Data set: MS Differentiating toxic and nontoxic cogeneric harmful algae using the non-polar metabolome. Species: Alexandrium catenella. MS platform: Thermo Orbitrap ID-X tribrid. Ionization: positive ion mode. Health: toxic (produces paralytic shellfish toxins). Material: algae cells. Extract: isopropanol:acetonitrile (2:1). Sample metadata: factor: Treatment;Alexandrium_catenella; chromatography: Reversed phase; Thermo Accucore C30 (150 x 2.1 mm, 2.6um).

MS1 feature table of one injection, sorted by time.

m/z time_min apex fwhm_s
1126.995 9.48 1.4e6 3
937.820 9.48 1.3e6 4
1050.964 9.48 2.5e6 3
1002.943 9.48 2.2e6 4
1147.058 9.48 2.1e6 4
1016.958 9.48 1.7e6 4
956.864 9.48 1.3e6 4
935.874 9.48 1.1e6 3
983.883 9.48 1.1e6 6
1180.026 9.48 5.7e5 3
832.812 9.48 4.5e5 4
1795.663 9.49 3.8e6 3
1173.073 9.49 1.4e6 4
458.420 9.49 9.5e5 143
1154.013 9.49 7.7e5 4
1800.619 9.49 7.2e5 3
1821.679 9.49 6.9e5 2
1297.126 9.49 4.1e5 3
1107.950 9.50 1.5e6 4
1187.089 9.50 1.1e6 4
962.911 9.50 9.1e5 4
938.854 9.50 5.3e5 3
1769.648 9.50 4.6e5 3
1229.042 9.51 1.3e6 3
950.911 9.51 1.1e6 4
964.927 9.51 9.5e5 3
806.796 9.51 8.8e5 4
1557.450 9.51 8.6e5 3
948.895 9.51 6.1e5 4
920.864 9.51 4.4e5 4
607.566 9.51 4.0e5 3
173.449 9.52 4.0e5 3
1969.835 9.53 2.0e6 3
279.159 9.53 1.4e6 142
1333.250 9.53 1.3e6 5
982.880 9.53 1.3e6 6
1359.266 9.53 5.0e5 3
369.352 9.54 3.1e6 4
1129.011 9.54 2.7e6 4
668.634 9.54 2.6e6 3
371.316 9.54 2.2e6 20
1307.235 9.54 1.3e6 4
1249.105 9.54 1.3e6 3
878.818 9.54 9.0e5 2
1957.835 9.54 7.8e5 3
1263.120 9.54 7.8e5 4
1156.030 9.54 6.0e5 3
1209.997 9.54 6.0e5 4
1324.190 9.54 5.9e5 3
1302.209 9.54 5.2e5 3
1155.026 9.54 5.1e5 4
1200.092 9.54 4.7e5 3
1290.140 9.54 3.8e5 3
1183.982 9.55 1.4e6 4
1943.819 9.55 1.0e6 3
836.728 9.55 6.9e5 4
1281.219 9.55 5.9e5 3
1931.819 9.55 5.2e5 3
361.222 9.55 4.7e5 18
1275.120 9.55 4.4e5 4
1199.089 9.55 3.8e5 4
1293.219 9.56 4.5e6 3
1347.266 9.56 1.5e6 3
338.342 9.56 9.0e5 112
1917.804 9.56 6.5e5 3
1267.203 9.57 9.8e5 3
1092.990 9.58 1.5e6 3
984.896 9.58 9.7e5 4
1119.005 9.58 8.4e5 3
1039.867 9.58 6.7e5 4
1028.958 9.58 4.2e5 3
958.880 9.59 4.0e6 3
1079.977 9.59 1.7e6 3
1013.851 9.59 1.2e6 3
1231.054 9.59 5.1e5 8
1375.297 9.59 3.8e5 3
838.823 9.60 1.6e6 4
1060.927 9.60 6.6e5 4
1109.966 9.61 4.5e6 4
1189.104 9.61 3.9e6 4
986.911 9.61 8.1e5 8
1149.072 9.61 4.6e5 5
479.392 9.62 3.0e6 144
1078.995 9.62 2.8e6 3
1201.104 9.62 1.1e6 4
850.786 9.62 4.5e5 4
1030.974 9.63 1.2e6 4
1135.981 9.63 1.1e6 3
1215.120 9.63 9.5e5 4
1044.989 9.63 9.3e5 4
1157.042 9.63 8.0e5 4
965.851 9.63 6.4e5 4
1257.073 9.64 1.5e6 4
1411.152 9.64 4.7e5 3
848.771 9.66 7.1e5 6
1851.726 9.66 4.9e5 2
939.835 9.67 3.2e6 4
978.943 9.67 7.1e5 4
992.958 9.67 5.1e5 4
1241.021 9.68 1.2e6 3
922.786 9.69 1.0e6 4
894.755 9.69 5.9e5 2
849.774 9.69 5.0e5 4
1408.284 9.71 4.4e5 3
1403.328 9.71 3.8e6 3
1387.305 9.71 6.0e5 2
448.327 9.71 5.7e5 138
1386.302 9.71 4.3e5 3
710.681 9.71 4.0e5 3
1377.313 9.72 1.8e6 4
1159.057 9.72 1.8e6 4
1036.927 9.72 1.4e6 4
1217.136 9.73 2.2e6 4
1203.120 9.74 3.1e6 4
1137.997 9.74 2.9e6 3
1107.026 9.74 9.1e5 4
1088.958 9.74 7.7e5 4
1351.297 9.74 5.4e5 3
1334.271 9.75 3.9e5 3
472.436 9.76 4.6e5 143
988.927 9.79 4.4e6 4
1059.005 9.79 5.5e5 3
1073.021 9.79 4.7e5 3
1032.989 9.81 4.2e6 4
1047.005 9.81 3.2e6 4
967.866 9.81 2.7e6 4
848.770 9.81 7.2e5 6
922.786 9.81 7.0e5 3
850.786 9.81 6.0e5 7
894.755 9.81 4.4e5 3
868.739 9.81 4.4e5 2
823.758 9.81 3.8e5 6
936.896 9.82 1.8e6 4
990.942 9.95 8.2e5 4
1233.103 10.01 3.8e5 4
922.786 10.09 1.1e6 4
848.770 10.09 7.2e5 6
894.755 10.09 7.2e5 4
850.786 10.09 5.4e5 5
896.770 10.09 5.1e5 4
868.739 10.09 4.0e5 6
822.755 10.12 6.2e5 6
1301.166 10.18 8.6e5 4
226.951 10.19 4.6e5 19
493.408 10.58 1.7e6 143
413.266 11.49 3.5e6 107
301.141 11.61 1.4e6 109
393.297 11.68 5.3e5 95
896.770 11.71 7.2e5 3
850.786 11.74 1.1e6 4
974.813 11.74 6.6e5 6
927.742 11.74 4.3e5 5
853.726 11.74 4.1e5 6
876.802 11.75 2.2e6 5
922.786 11.75 2.0e6 5
822.755 11.75 1.6e6 6
868.739 11.75 9.7e5 3
896.770 11.75 8.4e5 3
968.770 11.75 7.9e5 4
794.724 11.75 5.4e5 3
948.802 11.75 4.9e5 5
827.710 11.75 4.0e5 6
226.952 11.76 2.6e6 6
430.914 11.76 1.9e6 7
786.588 11.76 1.8e6 4
498.901 11.76 1.5e6 7
566.889 11.76 1.4e6 7
702.864 11.76 1.2e6 7
362.926 11.76 1.2e6 6
770.851 11.76 1.1e6 6
634.876 11.76 1.1e6 7
838.838 11.76 9.1e5 7
906.826 11.76 6.4e5 7
886.692 11.76 5.1e5 3
1042.801 11.76 5.1e5 6
158.964 11.76 4.9e5 6
881.757 11.76 4.9e5 5
814.619 11.77 2.9e6 5
800.604 11.77 2.9e6 3
848.770 11.77 1.8e6 6
772.572 11.77 1.5e6 3
894.755 11.77 1.4e6 3
851.789 11.77 9.3e5 6
886.619 11.77 6.3e5 6
940.739 11.77 4.5e5 5
1110.788 11.77 4.3e5 6
872.604 11.77 3.9e5 4
899.710 11.77 3.8e5 4
800.604 11.87 1.3e6 5
814.619 11.87 1.1e6 5
786.588 11.87 8.2e5 5
772.572 11.87 7.7e5 5
